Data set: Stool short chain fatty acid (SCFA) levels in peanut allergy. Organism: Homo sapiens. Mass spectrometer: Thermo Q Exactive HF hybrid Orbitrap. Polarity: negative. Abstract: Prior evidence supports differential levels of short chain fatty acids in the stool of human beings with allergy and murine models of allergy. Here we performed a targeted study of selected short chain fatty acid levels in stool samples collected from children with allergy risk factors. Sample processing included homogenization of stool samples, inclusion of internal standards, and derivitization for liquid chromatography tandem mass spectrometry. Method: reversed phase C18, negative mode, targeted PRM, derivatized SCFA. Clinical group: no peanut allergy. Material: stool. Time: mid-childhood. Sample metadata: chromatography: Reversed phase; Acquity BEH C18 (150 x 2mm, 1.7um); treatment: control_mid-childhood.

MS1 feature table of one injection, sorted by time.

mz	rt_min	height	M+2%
151.0389	8.26	7.5e3	-
164.0455	8.26	6.7e3	-
257.0650	8.27	1.7e4	-
257.8188	8.27	1.3e4	-
167.8356	8.27	9.8e3	-
235.9902	8.27	8.5e3	-
266.9942	8.27	6.7e3	-
245.1754	8.27	6.4e3	-
215.0091	8.28	2.7e4	-
361.1655	8.28	1.2e4	-
398.8862	8.28	6.7e3	-
156.0654	8.28	6.7e3	-
241.8916	8.28	2.5e4	-
400.9091	8.28	9.0e3	-
411.8933	8.28	8.0e3	-
355.1115	8.28	6.8e3	-
243.1597	8.28	6.4e3	-
430.9279	8.28	7.4e3	-
187.1330	8.28	6.6e3	-
297.1163	8.29	2.6e4	-
393.0816	8.29	1.0e4	-
296.1476	8.29	6.6e3	-
228.9935	8.29	8.1e3	-
411.8544	8.29	6.8e3	-
299.0262	8.30	8.2e3	-
202.9601	8.30	7.1e3	-
173.0445	8.30	6.7e3	-
169.0496	8.30	6.6e3	-
335.0933	8.30	7.8e3	-
356.9405	8.30	6.4e3	-
337.8888	8.30	6.4e3	-
313.0281	8.31	9.5e3	-
280.0936	8.31	1.1e4	-
241.8821	8.32	1.5e4	-
391.0444	8.32	1.2e4	-
252.8830	8.32	6.6e3	-
309.8793	8.32	1.6e4	-
307.1409	8.32	1.6e4	-
207.0655	8.32	1.4e4	-
316.8870	8.32	9.6e3	-
371.1167	8.32	8.3e3	-
271.1549	8.32	7.7e3	-
339.9082	8.32	1.0e4	-
233.9463	8.32	7.5e3	-
369.1374	8.33	9.2e3	-
244.8877	8.33	7.8e3	-
225.9151	8.33	6.8e3	-
247.9233	8.33	1.5e4	-
160.9143	8.33	1.4e4	-
420.8409	8.33	1.3e4	-
309.8697	8.33	9.6e3	-
322.9040	8.33	9.2e3	-
170.8322	8.33	8.4e3	-
440.1361	8.34	8.3e3	-
403.8781	8.34	7.0e3	-
386.8620	8.34	6.8e3	-
412.1491	8.34	6.4e3	-
165.8933	8.35	1.4e4	-
425.1250	8.35	1.7e4	-
261.0587	8.35	1.5e4	-
174.9967	8.35	1.5e4	-
458.2044	8.35	8.3e3	-
315.1236	8.35	8.1e3	-
479.1330	8.35	7.3e3	-
219.8620	8.36	7.1e3	-
350.9234	8.36	7.0e3	-
387.8758	8.36	6.9e3	-
351.9008	8.36	6.4e3	-
265.8896	8.37	2.0e4	-
257.1391	8.37	1.9e4	-
187.8727	8.37	8.8e3	-
292.9865	8.37	7.9e3	-
236.1035	8.37	7.6e3	-
215.0918	8.37	9.9e3	-
154.9950	8.37	8.1e3	-
156.9147	8.37	7.7e3	-
387.1482	8.37	6.9e3	-
187.0603	8.37	6.5e3	-
254.9053	8.38	7.2e3	-
354.1712	8.38	7.2e3	-
320.8707	8.38	6.6e3	-
358.1410	8.38	2.7e4	-
352.1741	8.38	2.0e4	-
229.0712	8.38	8.6e3	-
314.9237	8.38	8.1e3	-
359.1334	8.38	7.2e3	-
236.9786	8.38	6.5e3	-
259.1548	8.39	2.0e4	-
385.9756	8.39	1.8e4	-
315.1910	8.39	1.4e4	-
174.9966	8.39	1.4e4	-
409.1300	8.39	9.4e3	-
221.9022	8.39	9.0e3	-
384.1850	8.39	7.8e3	-
215.1282	8.39	7.2e3	-
197.9223	8.39	6.7e3	-
185.0809	8.39	1.6e4	-
325.1111	8.39	1.5e4	-
322.1597	8.40	1.6e4	-
153.8674	8.40	7.7e3	-
